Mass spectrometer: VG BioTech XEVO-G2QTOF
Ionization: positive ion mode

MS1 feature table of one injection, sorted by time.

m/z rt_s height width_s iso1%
171.152 532 1.4e2 3 -
227.201 532 1.7e2 4 -
256.917 532 1.6e2 3 -
297.240 533 3.4e2 1 -
251.141 533 1.9e2 9 -
156.994 533 1.5e2 3 -
188.957 533 2.8e2 4 -
182.958 533 1.8e2 4 -
169.976 533 1.3e2 2 -
141.986 534 2.9e2 3 -
140.996 534 2.1e2 5 -
221.972 534 1.7e2 2 -
90.500 534 1.3e2 2 -
281.242 534 1.8e2 2 -
110.022 534 1.3e2 2 -
185.988 534 1.8e2 2 -
223.989 534 2.6e2 3 -
199.168 534 1.7e2 2 -
182.982 534 1.5e2 3 -
163.146 534 1.3e2 1 -
284.911 535 2.0e2 1 -
111.524 535 3.2e2 1 -
163.040 535 2.4e2 3 -
99.513 535 1.3e2 1 -
112.518 536 4.2e2 2 -
297.239 536 3.1e2 1 -
158.959 536 2.4e2 1 -
156.988 536 1.7e2 1 -
165.981 536 1.2e2 9 -
281.248 536 1.7e2 2 -
297.244 536 2.4e2 3 -
140.992 536 2.0e2 2 -
158.004 536 1.4e2 2 -
101.071 537 1.4e2 1 -
91.504 537 3.4e2 2 -
190.958 537 1.8e2 3 -
251.201 537 1.6e2 1 -
130.051 538 1.8e2 1 -
147.933 538 1.6e2 2 -
112.518 538 3.5e2 2 -
190.964 538 1.8e2 2 -
85.076 538 1.5e2 7 -
110.022 538 1.4e2 3 -
165.986 538 1.3e2 1 -
157.998 539 1.5e2 1 -
153.126 539 1.6e2 1 -
143.961 539 1.2e2 5 -
147.931 539 1.9e2 9 -
130.049 539 2.1e2 1 -
223.996 539 1.6e2 1 -
151.037 539 1.4e2 4 -
195.994 540 1.9e2 5 -
158.988 540 1.3e2 3 -
223.987 540 3.1e2 1 -
163.035 540 1.7e2 3 -
91.504 542 3.6e2 3 -
110.019 542 3.4e2 2 -
140.995 542 2.2e2 7 -
281.243 542 2.1e2 4 -
169.978 542 1.4e2 4 -
113.021 542 1.3e2 3 -
149.933 543 2.3e2 3 -
256.918 543 1.8e2 3 -
190.953 543 1.5e2 1 -
221.974 543 1.7e2 2 -
241.223 543 1.2e2 2 -
141.983 543 3.8e2 7 -
163.040 543 2.9e2 6 -
130.050 543 2.3e2 2 -
255.235 544 1.7e2 2 -
147.930 544 2.7e2 2 -
156.990 544 2.4e2 7 -
195.990 544 1.4e2 2 -
102.032 544 1.3e2 3 -
227.200 544 1.9e2 3 -
110.020 544 1.8e2 2 -
223.991 545 2.4e2 5 -
114.017 545 1.5e2 1 -
251.140 545 2.0e2 2 -
178.988 545 1.5e2 2 -
140.992 545 2.8e2 2 -
281.250 545 2.4e2 2 -
109.521 545 1.7e2 3 -
158.985 546 1.7e2 1 -
186.984 546 2.4e2 2 -
131.533 546 1.9e2 4 -
130.048 546 1.8e2 2 -
190.961 546 1.7e2 3 -
182.957 547 1.3e2 3 -
227.197 547 1.2e2 1 -
335.197 547 1.5e2 3 -
213.183 547 1.4e2 3 -
478.288 547 2.4e2 1 -
110.017 547 1.9e2 3 -
251.199 548 1.2e2 2 -
520.325 548 2.2e2 2 -
158.961 548 2.8e2 3 -
85.076 548 1.5e2 3 -
186.980 548 4.4e2 9 -
130.052 548 1.6e2 3 -
